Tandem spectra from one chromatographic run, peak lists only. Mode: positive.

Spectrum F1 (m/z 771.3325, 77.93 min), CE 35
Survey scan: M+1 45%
    397.233/999
    595.257/79

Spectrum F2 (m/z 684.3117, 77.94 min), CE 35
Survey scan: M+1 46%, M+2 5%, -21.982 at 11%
    310.261/108
    311.307/65
    397.224/999
    398.218/895

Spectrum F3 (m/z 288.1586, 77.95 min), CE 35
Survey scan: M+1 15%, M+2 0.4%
    85.961/158
    111.988/62
    134.953/999
    152.056/49
    160.945/317
    174.995/117
    203.034/346

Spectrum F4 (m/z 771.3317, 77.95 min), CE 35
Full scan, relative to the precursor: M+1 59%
    397.213/999

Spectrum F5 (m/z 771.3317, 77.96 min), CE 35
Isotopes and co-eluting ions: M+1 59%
    397.236/999
    398.289/876
    573.928/50
    754.410/166

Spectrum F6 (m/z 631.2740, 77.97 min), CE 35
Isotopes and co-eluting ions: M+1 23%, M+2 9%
    581.368/674
    599.255/732
    613.116/999

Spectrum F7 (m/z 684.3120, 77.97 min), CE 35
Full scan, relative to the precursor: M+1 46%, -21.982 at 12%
    209.121/67
    310.290/109
    371.250/169
    397.182/999
    398.272/559

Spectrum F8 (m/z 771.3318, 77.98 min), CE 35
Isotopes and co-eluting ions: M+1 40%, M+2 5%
    397.249/999

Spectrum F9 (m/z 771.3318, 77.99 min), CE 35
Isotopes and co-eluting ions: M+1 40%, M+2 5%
    397.147/999
    398.216/749
    465.690/47
    725.465/43
    753.477/42
    754.299/93

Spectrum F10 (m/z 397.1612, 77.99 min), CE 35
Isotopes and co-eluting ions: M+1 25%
    176.092/92
    202.988/92
    213.180/83
    214.006/52
    216.086/999
    217.114/417
    349.262/186
    367.351/57
    379.151/55
    381.791/53

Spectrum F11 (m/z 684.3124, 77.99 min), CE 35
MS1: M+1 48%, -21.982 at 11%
    310.154/123
    311.274/110
    371.358/75
    397.228/999
    398.287/835
    667.275/55

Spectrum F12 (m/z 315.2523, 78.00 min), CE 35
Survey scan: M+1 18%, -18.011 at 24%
    279.253/436
    297.242/999

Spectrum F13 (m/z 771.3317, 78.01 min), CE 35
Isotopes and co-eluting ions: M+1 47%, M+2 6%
    341.367/63
    383.674/76
    397.268/999
    398.315/743
    693.087/75
    753.851/63
    754.555/51

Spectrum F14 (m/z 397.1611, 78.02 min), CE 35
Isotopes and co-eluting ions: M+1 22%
    175.904/40
    203.107/154
    213.173/53
    216.011/999
    217.075/377
    349.238/158
    365.937/47
    379.350/43
    382.046/42

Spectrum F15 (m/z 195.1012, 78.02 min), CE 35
    162.981/999
    166.980/62

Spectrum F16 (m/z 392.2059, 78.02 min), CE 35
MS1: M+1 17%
    149.159/999
    165.156/292
    192.045/110
    197.125/95
    206.200/206
    225.897/69
    236.145/172
    278.906/691
    280.048/656
    332.981/234
    357.042/278
    365.144/355
    374.206/433

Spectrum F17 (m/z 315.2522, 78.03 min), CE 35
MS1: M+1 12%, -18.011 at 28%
    279.268/433
    297.164/999

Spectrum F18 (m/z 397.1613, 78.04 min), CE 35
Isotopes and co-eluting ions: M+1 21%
    176.045/104
    203.012/67
    213.163/98
    216.087/999
    217.074/433
    257.760/41
    288.247/62
    349.178/170
    379.465/99
    382.146/73

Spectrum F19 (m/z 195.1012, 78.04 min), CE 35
    162.978/999
    167.088/65

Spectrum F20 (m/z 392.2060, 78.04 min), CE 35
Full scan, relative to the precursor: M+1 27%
    111.876/99
    133.025/208
    149.049/999
    149.994/180
    162.841/121
    165.117/138
    166.961/442
    174.008/321
    192.111/273
    195.005/221
    221.056/257
    260.775/186
    261.765/593
    271.925/366
    278.793/189
    279.846/112
    301.116/215
    332.380/499
    333.071/239
    343.366/760
    358.088/462
    359.381/128
    361.704/314
    362.358/215
    373.327/558
    375.339/279
    377.216/756
    378.111/174

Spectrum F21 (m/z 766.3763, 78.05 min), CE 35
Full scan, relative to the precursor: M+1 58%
    222.156/480
    398.768/60
    479.288/56
    488.083/124
    519.178/257
    542.390/54
    561.568/625
    578.658/673
    584.178/148
    586.658/118
    588.404/44
    593.677/226
    629.073/718
    637.256/114
    643.717/619
    667.056/82
    691.607/158
    694.259/257
    706.274/225
    707.605/210
    722.404/212
    730.444/171
    731.470/563
    739.942/92
    748.185/999
    749.654/207

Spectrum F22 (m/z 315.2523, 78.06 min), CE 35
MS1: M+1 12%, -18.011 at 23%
    186.947/45
    279.230/403
    297.189/999

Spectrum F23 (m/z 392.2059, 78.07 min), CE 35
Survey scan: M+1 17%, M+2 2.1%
    115.922/99
    150.090/632
    195.019/92
    238.170/222
    253.075/218
    271.331/274
    279.047/344
    280.000/499
    288.192/102
    298.281/147
    303.214/195
    308.217/108
    328.234/922
    332.253/250
    343.034/98
    343.965/284
    346.348/462
    347.705/640
    351.161/199
    359.126/150
    360.077/306
    362.319/329
    364.369/172
    365.406/228
    369.320/311
    373.657/553
    374.280/999
    378.286/927

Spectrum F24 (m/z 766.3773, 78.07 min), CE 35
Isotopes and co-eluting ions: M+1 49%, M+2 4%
    381.390/69
    388.985/417
    440.915/176
    478.957/172
    532.583/247
    573.148/445
    585.274/326
    598.298/314
    652.758/80
    668.193/205
    676.441/94
    683.542/207
    695.386/173
    708.343/61
    719.677/999
    730.336/921
    734.440/315
    742.692/75
    747.844/102
    748.453/919
    749.375/150

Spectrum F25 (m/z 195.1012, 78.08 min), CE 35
    162.969/999
    166.962/60

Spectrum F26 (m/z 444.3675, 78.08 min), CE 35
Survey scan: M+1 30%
    143.965/41
    144.903/380
    156.984/65
    163.070/151
    177.188/47
    191.197/91
    226.936/63
    241.041/92
    247.210/412
    255.203/129
    264.071/40
    265.299/999
    269.130/223
    283.236/373
    297.107/61
    311.135/156
    325.224/113
    353.271/112
    367.200/497
    385.165/658
    394.908/55
    398.834/120
    408.266/68
    409.110/54
    426.468/99

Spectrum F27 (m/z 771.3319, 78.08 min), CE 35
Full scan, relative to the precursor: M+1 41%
    381.151/135
    397.247/833
    398.195/999
    399.223/828
    516.260/133
    534.507/53
    541.993/65
    561.197/53
    593.403/112
    595.536/245
    682.873/89
    726.125/46
    737.511/123
    746.289/234
    754.545/431
    755.452/463

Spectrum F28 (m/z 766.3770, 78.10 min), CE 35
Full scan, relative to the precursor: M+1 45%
    482.981/612
    486.862/544
    730.361/656
    739.279/996
    748.478/999

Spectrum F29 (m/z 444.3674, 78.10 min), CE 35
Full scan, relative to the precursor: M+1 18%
    135.022/50
    144.071/141
    144.964/424
    149.198/61
    157.000/124
    162.896/75
    167.009/138
    176.989/54
    191.177/51
    195.216/72
    204.086/90
    227.112/59
    240.977/97
    247.264/545
    255.142/138
    265.213/999
    269.245/147
    283.178/662
    297.255/212
    311.138/104
    325.223/74
    367.321/603
    385.207/622
    408.275/42
    426.280/58

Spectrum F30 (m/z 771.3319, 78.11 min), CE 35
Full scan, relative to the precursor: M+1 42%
    267.060/84
    383.140/117
    397.345/990
    398.231/999
    399.203/537
    429.133/518
    446.184/64
    498.426/189
    525.213/279
    536.469/77
    553.409/237
    559.521/265
    561.193/66
    562.157/133
    575.383/112
    593.323/82
    597.167/99
    602.084/91
    657.599/232
    660.534/111
    671.460/73
    682.604/91
    711.407/68
    725.771/162
    726.541/146
    754.347/709
    755.474/711
    762.560/96

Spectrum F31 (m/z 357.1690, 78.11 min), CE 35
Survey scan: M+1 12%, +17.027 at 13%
    193.038/999
    338.257/77
    339.351/158

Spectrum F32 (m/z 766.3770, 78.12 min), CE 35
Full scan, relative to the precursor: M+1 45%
    505.359/78
    513.331/344
    523.461/319
    537.009/76
    551.434/103
    569.148/121
    582.553/55
    584.289/212
    615.648/317
    618.230/112
    630.317/343
    639.665/552
    667.762/418
    705.205/61
    706.752/388
    731.245/68
    749.359/999

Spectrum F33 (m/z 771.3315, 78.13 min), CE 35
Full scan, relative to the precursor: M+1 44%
    397.274/744
    398.282/999
    399.287/495
    401.414/68
    465.541/60
    478.371/47
    516.519/55
    518.596/96
    525.314/77
    561.961/104
    562.935/135
    587.499/100
    597.038/57
    637.057/67
    637.809/122
    645.402/129
    660.409/99
    713.507/61
    714.385/97
    715.615/50
    725.101/289
    726.799/100
    735.888/97
    736.820/51
    742.341/114
    754.556/327
    755.547/146
    756.360/45

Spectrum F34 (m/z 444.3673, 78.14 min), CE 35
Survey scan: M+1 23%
    143.099/49
    162.907/88
    177.083/141
    181.062/67
    195.118/199
    240.999/123
    247.091/148
    254.958/57
    265.238/876
    266.136/67
    268.928/63
    283.219/390
    297.263/287
    311.222/244
    337.106/51
    349.139/52
    367.284/375
    377.424/46
    385.210/999
    413.252/307

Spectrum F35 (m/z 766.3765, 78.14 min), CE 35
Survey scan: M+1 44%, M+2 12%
    255.202/54
    321.397/265
    367.962/49
    436.440/54
    452.250/252
    469.300/44
    481.962/256
    554.059/197
    569.485/150
    573.478/49
    583.480/93
    597.452/85
    598.539/165
    599.357/49
    605.579/54
    636.480/128
    654.245/520
    708.557/599
    721.321/101
    745.141/200
    748.964/999
    754.383/206

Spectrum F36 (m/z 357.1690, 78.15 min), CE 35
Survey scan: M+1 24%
    193.008/999
    338.288/58
    339.249/155

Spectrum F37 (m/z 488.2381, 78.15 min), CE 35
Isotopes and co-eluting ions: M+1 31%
    251.301/171
    255.056/104
    337.133/50
    354.260/57
    390.310/118
    397.286/72
    414.378/99
    442.432/197
    456.537/150
    460.367/59
    470.083/999

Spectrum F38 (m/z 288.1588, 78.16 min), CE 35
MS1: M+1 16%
    85.938/203
    111.942/47
    135.039/999
    136.022/139
    160.986/268
    162.079/45
    175.046/97
    203.001/325
    204.067/60
    270.238/50

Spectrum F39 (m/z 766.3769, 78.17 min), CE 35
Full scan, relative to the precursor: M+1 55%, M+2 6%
    299.838/56
    343.096/135
    346.273/55
    372.811/136
    387.260/56
    393.243/263
    472.425/661
    491.371/266
    499.326/420
    515.303/82
    587.279/189
    593.026/123
    595.608/353
    634.559/61
    669.373/94
    682.564/216
    719.456/90
    721.512/222
    724.664/125
    735.405/442
    749.026/999

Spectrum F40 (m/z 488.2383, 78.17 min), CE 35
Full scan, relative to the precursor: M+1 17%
    411.131/297
    456.499/91
    469.905/999
    471.037/181

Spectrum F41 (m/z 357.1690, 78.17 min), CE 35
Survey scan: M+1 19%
    193.018/999
    339.257/127

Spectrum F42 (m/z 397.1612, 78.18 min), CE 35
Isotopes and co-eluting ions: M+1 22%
    176.044/78
    202.993/92
    213.131/66
    216.018/999
    217.056/599
    218.161/84
    349.235/96
    368.095/52
    379.171/41
    380.378/45
    383.034/54

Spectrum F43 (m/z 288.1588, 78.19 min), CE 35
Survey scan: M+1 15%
    83.961/47
    86.001/276
    87.066/40
    111.998/54
    130.965/41
    134.972/999
    135.931/276
    140.146/43
    161.072/387
    162.045/106
    174.932/151
    203.088/292
    204.121/104
    270.300/44

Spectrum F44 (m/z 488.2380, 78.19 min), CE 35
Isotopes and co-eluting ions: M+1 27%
    317.879/43
    357.248/70
    366.389/44
    394.401/100
    395.713/55
    439.330/47
    441.215/60
    452.754/44
    457.210/46
    462.335/51
    470.121/999
    471.099/50

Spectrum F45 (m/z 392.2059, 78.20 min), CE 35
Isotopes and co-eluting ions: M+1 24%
    135.126/121
    187.913/97
    193.050/115
    203.245/226
    206.948/81
    216.919/89
    224.768/287
    269.205/231
    281.230/184
    283.086/122
    303.254/115
    305.346/166
    321.148/550
    327.291/89
    329.191/397
    334.091/150
    340.217/150
    343.365/145
    347.184/194
    348.955/95
    350.276/136
    351.050/136
    358.112/107
    361.302/139
    374.317/141
    375.312/999
    376.104/82
    378.311/229

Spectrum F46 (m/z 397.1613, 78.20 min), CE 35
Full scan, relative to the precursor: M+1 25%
    176.032/104
    177.057/43
    203.134/91
    204.003/48
    212.973/155
    214.004/77
    215.989/999
    217.057/833
    218.115/163
    313.215/48
    349.161/69
    350.235/140
    366.166/55
    367.162/61
    379.390/65
    380.452/56

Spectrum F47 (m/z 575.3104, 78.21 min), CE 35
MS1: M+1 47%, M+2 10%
    288.231/999
    289.252/106
    357.028/59
    420.404/99
    447.142/119
    479.213/64
    502.413/55
    519.450/83
    545.561/59

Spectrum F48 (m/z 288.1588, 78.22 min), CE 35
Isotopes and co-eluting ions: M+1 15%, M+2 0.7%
    86.005/285
    112.024/50
    116.977/43
    134.963/999
    135.952/283
    151.903/45
    160.962/320
    162.098/103
    175.033/113
    203.087/299
    204.041/169
    271.248/45

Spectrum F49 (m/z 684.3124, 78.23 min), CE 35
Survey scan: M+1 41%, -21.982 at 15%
    310.282/92
    369.266/70
    397.262/999

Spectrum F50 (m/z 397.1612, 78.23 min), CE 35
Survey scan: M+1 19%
    176.016/110
    203.064/91
    214.071/54
    216.013/999
    217.116/799
    218.091/87
    349.258/165
    350.322/65
    367.152/50
    379.302/64
    380.333/69
    383.367/120

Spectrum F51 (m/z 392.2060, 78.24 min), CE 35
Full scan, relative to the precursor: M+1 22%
    167.065/67
    211.115/74
    212.872/45
    238.125/114
    245.249/91
    247.131/77
    253.156/106
    255.117/56
    279.220/155
    295.336/58
    298.122/156
    314.192/60
    327.211/58
    329.257/172
    333.200/97
    337.146/47
    346.066/51
    349.362/215
    351.177/84
    352.362/49
    357.783/46
    361.291/181
    375.291/999
    378.221/125
    384.137/117

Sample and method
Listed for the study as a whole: food metagenome, blank sample
MS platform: LTQ-FT (Thermo Fisher Scientific)
Sample: food: Pork sausage Vienna; organism: food metagenome
Dataset: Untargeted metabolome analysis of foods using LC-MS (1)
